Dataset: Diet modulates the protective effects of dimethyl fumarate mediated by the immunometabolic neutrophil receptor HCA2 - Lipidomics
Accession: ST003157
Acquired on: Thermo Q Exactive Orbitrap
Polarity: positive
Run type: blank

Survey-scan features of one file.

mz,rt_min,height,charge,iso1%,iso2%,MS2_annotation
608.381,1.29,3.8e6,1,32,10,C26H58NO14+
652.407,1.29,2.5e6,1,31,7,
696.432,1.29,1.6e6,1,26,9,
481.258,1.29,1.1e6,1,25,-,
740.458,1.29,7.5e5,1,33,11,
585.284,1.29,5.4e5,1,29,-,
784.484,1.29,4.8e5,1,33,-,
503.302,1.29,4.8e5,1,20,-,
629.310,1.29,4.0e5,1,24,-,
312.251,1.29,3.6e5,1,35,-,
302.194,1.29,3.4e5,1,18,-,
365.102,1.29,3.4e5,-,-,-,
256.298,1.29,3.3e5,-,-,-,
476.303,1.31,1.1e7,1,22,4,
432.277,1.31,9.3e6,1,21,3,
520.329,1.31,8.6e6,1,25,5,undecaethylene glycol; C22H46O12 [M+NH4]+
564.355,1.31,6.2e6,1,26,7,C24H54NO13+
388.251,1.31,4.8e6,1,17,3,
261.129,1.31,4.6e6,1,12,-,
371.225,1.31,3.6e6,1,18,2,
415.250,1.31,2.2e6,1,20,2,C18H38O10 [M+H]+
327.198,1.31,1.6e6,1,17,-,
305.154,1.31,1.5e6,1,11,-,
437.232,1.31,1.2e6,1,21,-,
459.276,1.31,1.1e6,1,13,-,C20H42O11 [M+H]+
393.206,1.31,1.1e6,1,16,-,
497.232,1.31,9.4e5,1,24,-,
525.284,1.31,9.4e5,1,28,-,
541.258,1.31,9.1e5,1,19,-,
409.180,1.31,8.6e5,1,18,-,
453.206,1.31,8.3e5,1,29,-,
277.103,1.31,7.8e5,1,11,-,
349.180,1.31,7.8e5,1,13,-,
365.154,1.31,6.1e5,1,17,-,
569.310,1.31,5.9e5,1,20,-,
321.128,1.31,5.7e5,-,-,-,
275.046,1.31,4.6e5,-,-,-,
344.225,1.31,4.5e5,1,17,-,
354.224,1.31,3.5e5,1,17,-,
353.219,1.34,4.4e5,-,-,-,
275.126,1.42,5.4e5,-,-,-,
321.241,1.54,6.2e5,1,20,3,
279.092,1.57,7.7e5,1,21,4,
289.106,1.62,4.4e5,1,17,2,
484.253,1.95,4.8e5,1,27,6,
311.126,1.97,3.4e5,1,13,6,
264.232,2.09,3.5e5,1,20,2,C17H30NO+
284.330,2.67,2.7e6,1,19,2,
482.323,2.70,3.5e6,1,24,5,
298.346,2.72,5.8e5,1,20,2,
820.596,3.01,6.0e5,1,47,15,
776.570,3.03,1.2e6,1,45,13,
485.111,3.03,4.3e5,1,42,25,
732.544,3.05,1.6e6,1,43,11,
688.518,3.10,1.9e6,1,39,10,
468.345,3.10,6.5e5,1,35,7,
644.491,3.12,1.8e6,1,34,8,
600.464,3.17,1.6e6,1,40,7,C30H66NO10+
556.438,3.19,2.2e6,-,-,-,
627.362,3.21,3.7e5,-,-,-,
529.363,3.24,3.1e6,-,-,-,
529.354,3.24,2.9e6,-,-,-,
512.412,3.24,2.0e6,1,29,-,
619.364,3.24,1.8e6,1,39,-,
1215.740,3.24,1.2e6,-,-,-,
529.342,3.24,9.3e5,-,-,-,
815.572,3.24,9.0e5,2,83,-,
651.302,3.24,8.8e5,-,-,-,
635.330,3.24,4.7e5,-,-,-,
529.396,3.28,4.9e8,1,28,5,
551.377,3.28,5.6e7,1,29,5,
528.390,3.28,3.4e7,-,-,-,
1079.766,3.28,3.2e7,1,57,16,
1057.784,3.28,1.9e7,1,56,19,
492.304,3.28,1.3e7,1,26,4,
511.385,3.28,9.5e6,1,31,8,
550.371,3.28,4.1e6,-,-,-,
1078.760,3.28,3.8e6,-,-,-,
1147.754,3.28,3.1e6,1,63,-,
1056.778,3.28,2.3e6,-,-,-,
567.351,3.28,2.0e6,1,23,-,
468.386,3.28,1.9e6,1,29,-,
491.298,3.28,1.1e6,-,-,-,
424.360,3.28,1.0e6,-,-,-,
527.383,3.28,8.3e5,-,-,-,
346.331,3.28,7.9e5,-,-,-,
636.355,3.28,7.2e5,-,-,-,
687.352,3.28,6.4e5,-,-,-,
510.379,3.28,6.1e5,-,-,-,
613.348,3.28,5.5e5,-,-,-,
407.334,3.31,6.6e5,-,-,-,
588.444,3.31,6.2e5,-,-,-,
256.298,3.31,4.6e5,-,-,-,
1037.719,3.34,1.4e6,1,62,-,
1059.703,3.34,1.3e6,1,56,-,
1015.738,3.34,1.3e6,-,-,-,
363.308,3.34,5.9e5,-,-,-,
487.349,3.37,1.2e7,1,26,4,
509.331,3.37,1.7e6,1,20,-,
466.289,3.37,7.2e5,-,-,-,
486.343,3.37,7.2e5,-,-,-,
496.417,3.37,3.9e5,-,-,-,
1017.652,3.37,3.7e5,-,-,-,
531.313,3.39,2.5e6,1,31,-,
470.260,3.39,6.1e5,1,21,-,
636.420,3.42,2.1e6,1,34,-,
637.301,3.42,5.4e5,-,-,-,
658.401,3.42,4.4e5,-,-,-,
679.415,3.53,5.8e5,1,52,10,
695.388,3.53,3.3e5,1,49,21,
369.383,3.72,1.5e6,1,25,3,
447.247,3.79,7.9e5,1,22,3,
554.174,3.79,5.3e5,1,49,29,
478.437,3.79,5.1e5,1,35,6,
371.100,3.79,5.1e5,1,25,17,
407.254,3.79,4.0e5,1,24,-,
299.257,3.79,4.0e5,1,21,-,
848.628,3.83,3.8e5,1,48,17,
804.602,3.85,6.6e5,1,50,13,
760.577,3.87,9.3e5,1,41,10,
716.550,3.90,1.1e6,1,41,10,
672.524,3.92,9.2e5,1,39,9,
385.378,3.95,9.7e5,1,25,3,
628.498,3.95,8.1e5,1,38,9,C32H70NO10+
584.472,4.00,7.0e5,1,34,8,
445.119,4.00,3.3e5,1,40,24,
540.446,4.02,6.3e5,1,31,7,
496.420,4.07,5.6e5,1,29,5,
452.394,4.12,3.5e5,1,25,5,
386.325,4.18,6.1e5,1,21,4,
793.626,4.23,3.1e6,1,47,13,
408.307,4.23,2.9e6,1,25,3,
771.644,4.23,1.9e6,1,50,15,
431.383,4.23,1.4e6,1,28,4,
362.302,4.23,1.1e6,1,23,3,
406.292,4.23,9.0e5,1,28,-,
266.172,4.23,8.9e5,1,13,-,
424.281,4.23,6.7e5,1,24,6,
250.177,4.23,5.1e5,1,17,-,
628.193,4.29,1.3e6,1,51,38,
793.626,4.42,2.1e6,1,48,14,
489.312,4.42,1.8e6,1,32,6,
511.294,4.42,1.4e6,1,30,7,
771.644,4.42,1.1e6,1,51,13,
896.612,4.42,7.5e5,1,54,17,
362.302,4.42,7.5e5,-,-,-,
744.584,4.57,3.4e5,1,44,12,
568.192,4.59,3.5e5,1,50,31,
700.558,4.61,3.6e5,1,42,10,
656.531,4.66,3.3e5,1,37,9,C34H74NO10+
971.564,4.68,4.6e5,1,62,26,
955.592,4.71,1.3e6,1,60,20,
950.637,4.71,6.7e5,1,63,20,
413.266,4.85,7.1e5,1,24,4,
702.214,4.85,6.6e5,1,68,48,
393.297,4.96,4.2e6,1,24,3,
1011.616,5.00,7.1e5,1,63,25,
1006.661,5.00,5.8e5,1,63,24,
473.317,5.03,8.9e5,1,32,6,
495.299,5.03,4.4e5,1,31,5,
459.301,5.20,3.4e6,1,32,5,
481.283,5.20,3.0e6,1,32,5,
519.359,5.20,7.6e5,1,34,6,
476.328,5.20,4.7e5,1,34,5,
522.310,5.20,4.3e5,1,38,9,
403.239,5.20,3.6e5,1,29,-,
939.594,5.23,3.3e6,1,63,20,
934.639,5.23,2.7e6,1,64,20,
955.568,5.23,2.5e6,1,61,26,
504.359,5.23,1.0e6,1,34,4,
642.209,5.27,5.3e5,1,56,43,
816.642,5.39,4.1e5,1,50,13,
772.616,5.46,4.0e5,1,46,11,
728.589,5.53,4.3e5,1,44,11,
776.234,5.55,4.1e5,1,72,57,
684.563,5.60,4.1e5,1,42,10,
640.537,5.70,3.5e5,1,37,8,
675.676,5.84,1.1e7,1,51,12,
338.341,5.84,1.0e7,1,25,3,
1152.734,5.84,5.5e5,1,70,31,
321.315,5.84,5.5e5,1,28,-,C22H41O+
441.298,5.84,5.1e5,1,34,6,
360.323,5.87,2.2e6,1,23,3,
697.658,5.87,8.7e5,1,50,10,
493.349,5.87,6.5e5,1,30,5,
488.394,5.87,5.1e5,1,35,9,
1231.765,6.12,6.7e5,1,79,33,
1226.810,6.12,5.7e5,1,79,34,
1247.740,6.12,3.6e5,1,81,39,
850.253,6.43,4.0e5,1,81,69,
447.345,6.68,1.4e6,1,28,4,
567.439,6.68,3.5e5,1,38,-,
469.329,6.77,7.5e5,1,30,6,
801.597,7.00,1.1e6,1,42,10,
1210.811,7.07,4.0e6,1,80,35,
1215.766,7.07,2.9e6,1,82,36,
1231.739,7.07,2.4e6,1,77,41,
521.380,7.07,6.7e5,1,32,5,
516.424,7.07,4.6e5,1,32,6,
494.565,7.14,1.2e6,1,35,6,
